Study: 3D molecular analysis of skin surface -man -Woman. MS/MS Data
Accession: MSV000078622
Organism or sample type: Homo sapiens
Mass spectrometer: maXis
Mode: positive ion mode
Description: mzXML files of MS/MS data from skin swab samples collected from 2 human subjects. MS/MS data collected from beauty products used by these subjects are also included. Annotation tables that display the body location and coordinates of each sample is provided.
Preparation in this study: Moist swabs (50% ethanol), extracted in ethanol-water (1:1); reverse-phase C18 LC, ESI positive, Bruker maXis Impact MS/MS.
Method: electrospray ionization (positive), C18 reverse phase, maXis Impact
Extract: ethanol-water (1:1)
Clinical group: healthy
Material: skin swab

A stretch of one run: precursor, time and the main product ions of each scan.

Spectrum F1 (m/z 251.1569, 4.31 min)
strong (>30%): 96.0032 105.0712 118.9569 125.0994 133.0466 133.9688 135.0861 156.0807 191.0715 191.0988 191.1158 191.9143 193.0686 199.9880 231.1358 233.1525 235.1320 235.8040 249.1062 249.1444 249.1785 249.2361

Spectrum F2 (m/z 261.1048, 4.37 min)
strong (>30%): 85.0934 100.9305 124.8679 133.9342 149.0160 151.0786 201.1521 216.9744 220.2763 224.0766 225.0489 225.0907 229.0556 231.0964 241.1009 241.8942 243.7365
medium (5-30%): 81.8675 139.0379

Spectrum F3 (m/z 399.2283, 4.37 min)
strong (>30%): 123.0420 143.1038 153.0938 155.9961 195.1065 195.8774 195.9916 198.0954 230.1413 245.1212 252.0783 257.1980 263.1693 275.1689 277.2131 279.2282 323.2357 344.1682 373.2215 381.1261 397.1839 397.2950

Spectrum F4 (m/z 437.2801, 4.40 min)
strong (>30%): 435.2431 435.2739 437.2854
medium (5-30%): 105.0629 142.0176 184.9826 209.0785 233.1491 242.1200 257.1466 321.2060 329.0402 339.0801 371.1706 381.2345 386.9646 417.3332 419.1934 419.2853 426.4290 432.9393 435.1577

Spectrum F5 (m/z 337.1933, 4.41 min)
strong (>30%): 335.1846 337.1964
medium (5-30%): 145.0651 199.0965 206.0936 208.1071 223.1328 247.1318 251.1214 264.7762 280.1499 280.2399 282.8950 293.1906 294.1865 308.1223 319.1795 319.9196 323.1995 325.1203 329.1665 335.2181

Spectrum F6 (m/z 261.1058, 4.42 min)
strong (>30%): 261.1092
weak (<5%): 88.9982 115.0558 141.0161 141.0871 148.0917 149.0985 168.9807 177.8893 203.0647 203.1015 203.8994 217.1208 220.1107 223.1389 227.0776 227.1406 234.8816 237.0860 242.0798 259.0941 259.1966

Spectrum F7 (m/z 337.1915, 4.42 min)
strong (>30%): 337.1959
medium (5-30%): 125.1015 131.0475 133.1039 144.1485 186.0860 222.0936 224.1360 235.0952 263.0593 263.1045 267.1328 277.1433 277.1764 281.1503 304.0588 304.1803 321.1241 321.1669 329.0872 335.1866 335.2205

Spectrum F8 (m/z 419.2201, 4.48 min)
strong (>30%): 157.0930 213.1130 227.1268 231.1228 245.1364 286.1237 383.2095 401.2166
medium (5-30%): 159.0712 167.0759 206.1253 216.7663 253.1507 261.1091 272.1563 299.1302 305.1742 356.1605 359.2095 371.1098 381.2296 402.2270

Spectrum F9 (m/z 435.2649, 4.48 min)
strong (>30%): 435.2708
medium (5-30%): 109.0997 111.0794 148.0434 165.0557 179.0381 183.0982 207.0579 209.0474 223.0975 226.1012 241.1550 261.1231 319.1444 320.1586 335.2007 373.2100 377.1887 401.2233 409.0642 416.7444 433.2551

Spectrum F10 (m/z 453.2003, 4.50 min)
strong (>30%): 261.1014 261.1379 451.2680
medium (5-30%): 114.0950 131.0932 136.0803 137.0619 188.0898 225.0608 231.0510 280.0303 293.1841 294.1766 333.6526 335.0938 365.2209 393.2311 415.2220 432.2899 433.0889 433.2605 451.1915

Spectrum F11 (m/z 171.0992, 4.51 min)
strong (>30%): 101.0251 111.0444 153.0937 171.1018
medium (5-30%): 75.9666 93.0695 99.0412 102.0292 108.0564 110.9221 111.0835 117.0714 125.0997 131.1092 133.0259 134.9450 135.0818 135.1208 141.0564 148.1329
weak (<5%): 107.0868 151.0835

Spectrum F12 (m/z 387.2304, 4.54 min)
strong (>30%): 387.2343
medium (5-30%): 103.0592 143.1039 145.0941 171.1018 175.0788 179.0301 201.1437 215.1285 235.2328 255.1530 260.1110 267.1656 269.1309 289.9691 294.3270 305.3099 324.0916 351.2831 367.2550 368.1596 369.2165

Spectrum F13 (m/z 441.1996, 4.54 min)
strong (>30%): 91.0834 95.8609 157.0170 163.0826 174.9788 193.1239 199.1277 209.0417 220.1080 228.1619 249.3021 261.1135 263.0758 266.0931 305.1673 325.1746 359.1757 364.2214 387.2198 415.1127 425.1754 439.2345

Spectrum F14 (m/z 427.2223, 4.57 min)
strong (>30%): 209.0558 217.1120 222.8981 226.0950 226.9577 227.1257 231.0993 267.1198 275.1390 289.0139 291.1359 298.6826 310.1347 333.1327 340.9668 378.1011 380.1241 409.3538 411.2042 413.2571 424.2250 425.2555

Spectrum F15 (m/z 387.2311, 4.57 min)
strong (>30%): 96.0304 100.1321 125.0926 157.1940 164.0751 169.1230 186.9124 190.1316 193.9072 233.1522 247.0975 250.0629 255.0923 261.1100 263.1175 263.1627 276.1304 287.2402 303.2923 322.0629 371.2053 371.2552

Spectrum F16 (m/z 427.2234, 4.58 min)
strong (>30%): 427.2295
medium (5-30%): 183.1382 185.1314 198.1398 210.1621 227.0504 252.1664 253.1471 256.0912 261.1174 261.1451 329.0725 381.6930 393.1120 425.2481
weak (<5%): 120.8965 181.0808 184.1416 275.1288 375.2499 393.2147 425.2184

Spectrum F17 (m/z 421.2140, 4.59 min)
strong (>30%): 127.8523 386.2404 388.2445 401.2036 419.1809 419.2425
medium (5-30%): 145.1034 167.0791 181.0808 207.0718 207.1090 210.0871 249.0659 253.1534 363.1199 375.2384 387.2487 389.2655 403.1234 405.2562 406.2585 418.7043

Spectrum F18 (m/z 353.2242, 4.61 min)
strong (>30%): 353.2267
medium (5-30%): 97.0669 159.1162 200.0722 216.1511 223.1348 245.1552 247.0473 257.9899 267.1847 269.1925 289.1051 291.1459 295.9541 301.2070 319.1831 330.8949 333.2015 337.1661 349.3045 351.2106 351.2420

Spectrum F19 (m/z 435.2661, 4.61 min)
strong (>30%): 233.0761 419.2603 433.2169 433.2496 435.2704
medium (5-30%): 133.1015 167.0689 193.1098 213.0837 219.1048 231.1416 280.1833 291.1086 291.1935 292.1963 306.1237 325.1274 377.2384 391.2369 418.2729 433.1767 433.3121

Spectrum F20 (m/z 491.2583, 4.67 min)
strong (>30%): 124.0065 182.0976 194.1069 227.1288 263.0951 263.1176 265.1371 269.0785 279.0653 283.1565 307.1522 317.1598 347.2360 380.3183 392.2135 428.2439 437.1492 471.2622 474.1289 489.1501 489.2548 491.2601

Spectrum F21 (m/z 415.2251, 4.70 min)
strong (>30%): 137.0572 155.1049 171.1036 227.1279 228.1348 233.1159 255.1592 261.1019 267.1232 279.1484 290.9052 309.1402 313.0368 317.0995 369.1989 374.1217 380.2601 389.6948 396.2443 397.2218 412.7112 413.2002

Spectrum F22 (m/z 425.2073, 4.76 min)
strong (>30%): 131.0865 133.1041 141.0897 147.0764 174.1347 176.0441 204.0333 210.0877 211.0639 213.0376 217.0508 219.1318 245.0653 261.1201 275.1263 292.1595 307.1455 379.0776 396.0110 423.2091 423.2288 423.3014

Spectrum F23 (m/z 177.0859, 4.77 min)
strong (>30%): 177.0872
medium (5-30%): 125.0860 128.9509 135.0931 144.9958 145.0294 149.9335 158.0062 158.1814 161.1288 167.9811 172.9443

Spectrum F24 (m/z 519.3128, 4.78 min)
strong (>30%): 517.2438 517.3020 519.3101
medium (5-30%): 129.0910 167.1078 244.7631 265.1038 315.1852 321.1352 361.1645 379.0736 383.2040 417.2322 420.2991 428.1906 461.3065 485.3325 495.6958 501.2712 502.2624 515.3581 517.1930

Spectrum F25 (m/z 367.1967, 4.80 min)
strong (>30%): 365.1349
medium (5-30%): 138.0681 140.0749 159.0236 163.0699 169.0819 199.9093 254.1049 273.1819 280.1438 290.8205 293.2081 311.8585 316.9970 329.1671 338.1249 343.0653 351.1228 351.2496 361.9649 365.0766 365.2177

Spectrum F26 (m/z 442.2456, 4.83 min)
strong (>30%): 171.0988 186.1217 214.1197 217.0361 221.1132 227.0600 227.1384 249.1420 250.1200 253.1456 257.1408 289.1869 300.1537 305.0771 329.0986 338.1725 352.1306 393.0342 423.2260 425.8259 426.2532 427.2230

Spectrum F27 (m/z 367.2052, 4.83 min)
strong (>30%): 365.1351 367.2085
medium (5-30%): 145.1014 183.1387 203.0821 203.1757 236.0793 262.1503 272.9977 279.9673 296.1534 301.0992 310.9418 324.2208 332.1821 334.2166 347.2437 351.2480 364.3355 364.9702 365.1884 365.2350

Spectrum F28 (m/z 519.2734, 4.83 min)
strong (>30%): 155.0654 223.1541 229.0408 261.1103 284.1725 286.1925 292.1935 307.1560 309.1685 326.9610 329.1672 342.1039 365.1325 399.2496 428.2773 437.2995 475.1874 485.2977 497.1417 503.3363 517.2698 517.3256

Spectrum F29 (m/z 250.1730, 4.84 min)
strong (>30%): 135.0514 142.8492 143.0515 147.1221 151.1031 161.1287 166.8582 174.0768 179.1126 194.0848 199.0770 203.0677 204.8983 208.9668 214.9416 216.1689 221.0864 224.9444 229.0827 230.0024 248.1328
medium (5-30%): 231.9383

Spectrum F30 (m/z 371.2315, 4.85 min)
strong (>30%): 155.1768 161.1312 170.1108 183.0631 191.0742 199.1332 211.1360 212.1233 229.1461 235.1747 247.0664 251.2100 297.7719 298.1773 327.2307 331.2466 337.2176 337.7405 354.1986 369.1536 369.1836 369.2124

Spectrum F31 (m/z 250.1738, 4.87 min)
strong (>30%): 113.0620 119.0893 147.0835 147.1318 170.9372 181.1186 190.1180 193.0961 198.0477 209.1538 213.0345 237.0893 245.0993 248.1386
medium (5-30%): 125.1016 207.1352 228.0897 230.2137

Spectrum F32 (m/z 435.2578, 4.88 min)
strong (>30%): 99.0794 167.0897 177.0038 187.1030 205.0892 235.2113 246.1912 288.3174 309.0597 317.1811 320.9888 334.2199 381.1105 381.2310 391.2877 414.2573 417.2929 433.2069 433.2582
medium (5-30%): 211.0926 291.1190 353.2266

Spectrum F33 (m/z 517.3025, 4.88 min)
strong (>30%): 99.0755 209.0876 213.1100 225.1564 231.1327 251.1690 278.1882 289.0986 291.1123 306.2425 331.1547 355.1769 377.2311 386.1511 461.6740 472.0639 482.2372 499.1535 515.1816 515.2258 515.2583 515.2972

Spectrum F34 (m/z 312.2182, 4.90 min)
strong (>30%): 105.0712 119.0937 121.8704 135.1116 149.0584 179.1100 181.0786 217.1152 236.2474 238.2431 247.1416 252.1195 255.1689 276.2001 293.2032 294.2075 295.1266 295.1847 303.1748 309.7461 310.1701 310.1981

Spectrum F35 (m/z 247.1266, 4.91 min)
strong (>30%): 119.1024 135.0549 137.0899 179.1047 185.9234 187.1331 189.0849 195.0677 213.0434 217.1240 221.0628 229.1250 241.0778 245.0995 245.1244
medium (5-30%): 151.0591

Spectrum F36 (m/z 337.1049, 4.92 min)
strong (>30%): 119.0872 223.0767 228.0447 335.1848 337.1051
medium (5-30%): 109.0997 111.0459 183.0767 185.1210 201.0957 221.0037 247.2449 253.0368 262.8112 262.9500 269.1179 290.1861 306.1312 318.1533 319.1267 321.1745 334.7079

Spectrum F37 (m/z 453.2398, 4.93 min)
strong (>30%): 124.0864 143.1206 420.2706 451.2713
medium (5-30%): 77.8904 181.0625 182.0843 249.1450 251.1376 278.1320 311.2050 325.1316 337.1630 355.2785 367.1521 385.2757 415.2547 427.7871 439.2285 450.2210 450.2844 451.2335

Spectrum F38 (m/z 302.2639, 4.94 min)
strong (>30%): 266.2516
medium (5-30%): 99.0754 106.1142 121.1068 144.9070 159.1138 183.1708 200.1962 211.1793 226.2267 236.2373 237.2425 242.2534 249.2422 251.9581 252.1225 254.2547 255.1909 261.0876 266.1254 267.2481 282.1626

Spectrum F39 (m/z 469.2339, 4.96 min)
strong (>30%): 125.1015 135.0050 147.1172 171.0959 181.0489 184.0553 218.0926 225.1107 227.1466 232.1504 279.1981 302.1634 305.1495 309.1680 311.1589 328.8851 378.1591 449.1737 451.3275 452.2667 455.2855 467.2283

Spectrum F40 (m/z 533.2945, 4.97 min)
strong (>30%): 111.0751 112.1011 131.0840 173.9848 292.2202 307.1485 337.1077 359.2242 361.2074 391.6852 397.2550 415.2298 418.9491 419.9070 422.2513 434.2491 464.2818 489.7310 497.2853 513.2789 531.2595 533.2973

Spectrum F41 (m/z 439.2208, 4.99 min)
strong (>30%): 94.8774 151.0395 221.1219 233.1494 261.0909 262.0405 263.2113 269.1308 304.9795 311.2014 312.1571 321.1208 337.1811 342.2361 361.1434 375.1658 386.1394 387.8818 405.2697 432.6666 436.2903 437.2518

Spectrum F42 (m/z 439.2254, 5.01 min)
strong (>30%): 439.2295
medium (5-30%): 105.0712 135.0862 137.0736 173.1145 184.9423 203.1047 217.1475 240.9913 243.1807 252.1322 268.1229 271.1526 276.1373 306.8908 315.1923 343.1906 402.2297 423.2687 436.2717 437.2538 437.4159

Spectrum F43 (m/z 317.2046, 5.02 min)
strong (>30%): 99.0399 105.0325 149.0890 151.0934 186.1134 221.1013 274.1300 299.1991 317.2082
medium (5-30%): 149.0550 188.0108 207.1324 250.1734 277.2298 279.1319 313.9391

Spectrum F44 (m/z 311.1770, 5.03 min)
strong (>30%): 102.8834 105.0692 111.0773 125.0927 128.0642 156.9971 165.1274 167.1232 180.1904 183.0605 198.1178 208.1218 219.1670 231.0965 264.1972 271.1296 277.2132 283.1800 289.0344 294.0334 309.1403 309.1948

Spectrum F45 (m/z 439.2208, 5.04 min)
strong (>30%): 109.1038 153.1209 179.1446 183.1332 203.1443 221.1072 239.1502 256.0821 269.0427 278.1186 307.1837 309.9808 322.1382 330.1066 345.1475 373.2001 386.8908 387.2511 395.1913 437.1930 437.2434 437.2738

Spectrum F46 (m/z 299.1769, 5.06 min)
strong (>30%): 122.1055 138.9816 142.9991 152.1127 165.0250 167.0639 175.1446 183.1008 189.0465 202.0847 207.1295 209.0589 225.0429 235.0374 240.2353 244.1779 257.2557 266.2489 279.2316 280.2202 284.1823 297.2364

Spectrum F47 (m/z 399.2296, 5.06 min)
strong (>30%): 118.0663 129.0232 129.0616 137.0992 145.0485 151.1153 153.0910 211.1331 223.0231 227.1353 235.1289 244.8938 285.3309 301.2129 320.9995 345.2509 347.2657 353.2703 354.1350
medium (5-30%): 155.1049 295.1504 367.2206

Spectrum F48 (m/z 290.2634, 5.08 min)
strong (>30%): 288.2900 290.2672
medium (5-30%): 91.0530 107.0873 109.0644 141.1771 164.1544 181.1643 191.1128 200.1176 236.2383 236.9669 243.2584 251.0389 254.2465 255.2488 257.9901 267.1201 269.3367 272.2586 274.2675 284.2529

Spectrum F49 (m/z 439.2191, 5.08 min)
strong (>30%): 121.0391 139.0967 153.0939 193.1516 226.1103 262.9532 263.1824 267.1695 277.1305 309.1754 355.1735 367.9306 373.1949 378.2255 386.1318 418.2737 421.2527 435.4285 436.2743 436.7128 437.2779 437.4184

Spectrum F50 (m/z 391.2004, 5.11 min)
strong (>30%): 119.0872 135.1195 141.0826 147.0764 149.0259 200.1233 229.1582 234.1566 235.0376 263.0469 277.1040 301.0198 333.1805 334.1657 335.7940 340.0491 349.1602 363.2384 365.1832 375.2163 385.2173 389.2260

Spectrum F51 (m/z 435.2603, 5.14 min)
strong (>30%): 147.1052 211.0926 217.1209 225.0757 227.1348 249.1009 249.1417 252.1035 263.1176 273.2079 275.1590 335.1720 348.2158 351.2195 372.4528 395.8522 403.1241 413.1561 417.2654 433.1962 433.2618 433.3333

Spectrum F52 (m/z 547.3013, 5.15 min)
strong (>30%): 111.0813 135.0836 200.1312 229.1517 233.1612 261.1387 263.0850 273.1615 333.1833 337.1091 355.2215 359.2087 363.1655 373.2209 387.2193 402.2249 415.2174 433.2126 504.1456 526.9981 529.2932 531.3064

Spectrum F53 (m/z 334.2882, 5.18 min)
strong (>30%): 136.1798 173.1218 175.0362 219.8476 220.1339 235.0795 235.1375 251.0832 291.2406 293.0164 298.2654 316.2858 317.2840 320.7527
medium (5-30%): 116.0076 219.8269 220.1073 236.7333 245.1143 277.2091 317.2016 332.1810

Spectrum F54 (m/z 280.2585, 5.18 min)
strong (>30%): 99.0257 108.9705 116.9592 120.0815 123.0770 127.9489 134.9239 167.0841 183.8579 198.1341 221.9093 239.0079 250.2482 251.0895 252.8208 255.9158 260.3221 262.2539 264.1867 278.1477 278.1792 278.2572

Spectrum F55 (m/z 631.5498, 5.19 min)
strong (>30%): 125.0278 184.0829 185.1042 203.0728 219.1782 236.9171 259.1545 289.2976 310.2918 316.2817 317.2937 319.1876 365.1361 373.2167 373.2821 392.2401 393.9488 589.3922 617.4081 628.4274 629.2972 629.3522

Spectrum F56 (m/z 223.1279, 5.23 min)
strong (>30%): 133.9784 159.1721 184.9617 192.0913 223.1318
medium (5-30%): 183.1337 192.2293

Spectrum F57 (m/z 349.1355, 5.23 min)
strong (>30%): 111.0440 135.0495 165.0895 181.1219 188.0331 199.1114 208.1052 213.0701 221.1196 273.1858 278.1825 291.1981 299.0622 307.2702 315.2022 315.8436 318.3636 323.2188 331.2489 333.1666 347.1881 347.2260

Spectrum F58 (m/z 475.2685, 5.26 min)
strong (>30%): 139.0710 169.1260 183.8695 185.1483 216.0639 229.1434 259.1461 315.2068 319.2694 343.1320 345.1480 359.2252 365.1417 389.0397 393.2713 441.2650 447.2365 447.7628 456.2682 457.2380 460.2989 473.2461

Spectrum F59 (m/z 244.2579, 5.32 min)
strong (>30%): 97.9949 130.9612 139.0521 151.0983 178.9903 187.0678 197.1582 207.0352 210.1570 225.1118 226.2480

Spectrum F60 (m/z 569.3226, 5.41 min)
strong (>30%): 567.2897 567.3527 569.3290
medium (5-30%): 103.0572 107.0864 109.0623 123.0421 131.0797 221.1547 341.1658 349.1565 397.1803 401.2804 409.2699 419.2065 497.1905 499.7901 507.3247 548.2827 553.3396 555.3425 566.4052

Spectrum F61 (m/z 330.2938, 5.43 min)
strong (>30%): 294.2786
medium (5-30%): 93.0752 109.1037 114.9768 123.0750 155.1048 203.1724 209.1968 223.0585 228.2277 249.0755 249.2515 249.8740 257.8525 264.2698 266.2746 277.2195 279.2313 293.2033 310.2117 313.2901 314.9657

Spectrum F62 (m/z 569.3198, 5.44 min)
strong (>30%): 179.1044 203.0051 213.1069 245.1490 251.1183 258.1914 285.1625 288.1752 330.3087 345.8388 356.9531 360.2207 379.9377 381.1024 409.1563 411.2525 486.3145 535.3255 566.2975 567.2049 567.2977 567.3426

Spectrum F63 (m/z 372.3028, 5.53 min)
strong (>30%): 153.0223 157.1042 181.1266 207.0664 225.1862 227.1288 242.9292 246.2411 253.2188 254.2134 262.1177 267.1882 268.2665 279.1451 279.2082 288.9226 293.0920 293.1261 328.6507 356.4158 357.2204 370.1479
